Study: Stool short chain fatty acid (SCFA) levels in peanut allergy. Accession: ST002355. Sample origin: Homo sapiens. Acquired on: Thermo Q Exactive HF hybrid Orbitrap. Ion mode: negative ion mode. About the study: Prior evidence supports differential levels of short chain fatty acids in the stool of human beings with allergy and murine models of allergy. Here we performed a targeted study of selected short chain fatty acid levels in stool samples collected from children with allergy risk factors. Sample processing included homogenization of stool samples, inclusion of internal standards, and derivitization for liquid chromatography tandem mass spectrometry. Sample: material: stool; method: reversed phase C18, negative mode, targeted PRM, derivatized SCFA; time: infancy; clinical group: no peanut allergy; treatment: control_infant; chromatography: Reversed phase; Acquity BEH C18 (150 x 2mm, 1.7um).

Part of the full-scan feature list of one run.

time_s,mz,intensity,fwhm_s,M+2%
497,219.0083,9.8e3,23,-
497,256.8465,7.4e3,9,-
498,307.8752,6.9e3,14,-
498,228.1604,2.5e4,5,-
498,393.0824,8.8e3,2,-
498,233.0243,6.1e3,3,-
498,218.8536,5.6e3,2,-
498,151.0392,6.3e3,3,-
498,277.9951,7.5e3,8,-
498,243.0093,5.7e3,3,-
499,363.0430,2.2e4,3,-
499,165.8937,1.4e4,24,-
499,317.0373,1.3e4,2,-
499,310.9965,7.3e3,2,-
499,273.0007,6.9e3,7,-
499,301.0235,6.3e3,2,-
499,300.0262,1.1e4,2,-
499,159.9811,1.1e4,29,-
499,170.9868,9.8e3,3,-
499,342.8252,8.0e3,22,-
499,231.0082,6.2e3,2,-
499,356.8311,1.4e4,26,-
499,233.9467,7.6e3,31,-
499,355.0038,5.6e3,8,-
500,280.0942,7.1e3,3,-
500,252.9942,7.3e3,11,-
500,405.0009,6.9e3,10,-
500,182.9768,5.9e3,3,-
500,176.9515,8.8e3,24,-
500,307.1415,1.2e4,3,-
500,251.8223,5.6e3,8,-
501,235.8606,2.1e4,7,-
501,463.1227,1.4e4,3,-
501,343.9064,7.3e3,20,-
501,352.8725,6.9e3,9,-
501,207.8772,6.7e3,7,-
501,385.1160,7.1e3,2,-
501,225.9156,6.2e3,8,-
501,255.0099,5.8e3,3,-
501,327.9743,1.2e4,26,-
501,282.9540,1.1e4,59,-
501,403.8788,8.1e3,24,-
501,171.0656,6.7e3,7,-
501,355.1415,5.8e3,1,-
502,401.1471,8.8e3,2,-
502,231.0082,8.4e3,2,-
502,288.9369,5.9e3,4,-
502,257.9192,5.8e3,4,-
502,235.8633,1.7e4,4,-
502,443.8659,8.7e3,25,-
502,424.8188,6.7e3,6,-
502,151.0392,6.6e3,13,-
502,209.9187,5.9e3,7,-
503,213.1130,8.7e3,11,-
503,488.8293,7.8e3,8,-
503,312.1725,6.5e3,6,-
503,314.8511,6.4e3,4,-
503,162.9981,6.9e3,11,-
503,202.9970,6.4e3,8,-
503,184.8951,6.1e3,9,-
503,494.1206,7.9e3,2,-
503,365.1471,7.3e3,2,-
504,315.1917,2.2e4,3,-
504,352.1748,1.6e4,3,-
504,153.8678,8.4e3,23,-
504,231.0073,7.1e3,6,-
504,267.8483,2.0e4,61,-
504,379.1938,9.6e3,3,-
504,166.9072,6.5e3,16,-
504,293.0258,5.6e3,4,-
505,173.8285,2.2e4,23,-
505,222.9109,6.8e3,5,-
505,338.1000,6.6e3,2,-
505,203.8441,1.1e4,25,-
505,307.8909,8.5e3,37,-
505,291.8840,5.8e3,2,-
505,322.1603,1.1e4,4,-
506,267.9091,1.1e4,60,-
506,247.9239,8.7e3,55,-
506,155.8648,6.9e3,3,-
506,218.9632,6.4e3,10,-
506,218.9885,2.0e4,25,-
506,304.9177,8.4e3,25,-
506,287.0447,8.0e3,2,-
506,286.9126,7.7e3,11,-
506,343.0226,6.6e3,11,-
506,352.9882,6.2e3,12,-
506,417.1171,2.5e4,3,-
506,201.1129,1.4e4,12,-
506,170.9868,1.2e4,7,-
506,220.9842,7.6e3,11,-
506,199.9210,2.2e4,79,-
506,196.9215,1.7e4,63,-
506,170.8326,1.6e4,23,-
506,226.9005,8.9e3,14,-
506,393.0199,7.0e3,7,-
507,239.0924,2.2e4,13,-
507,385.1523,1.1e4,2,-
507,183.0069,8.0e3,18,-
507,333.8985,7.6e3,20,-
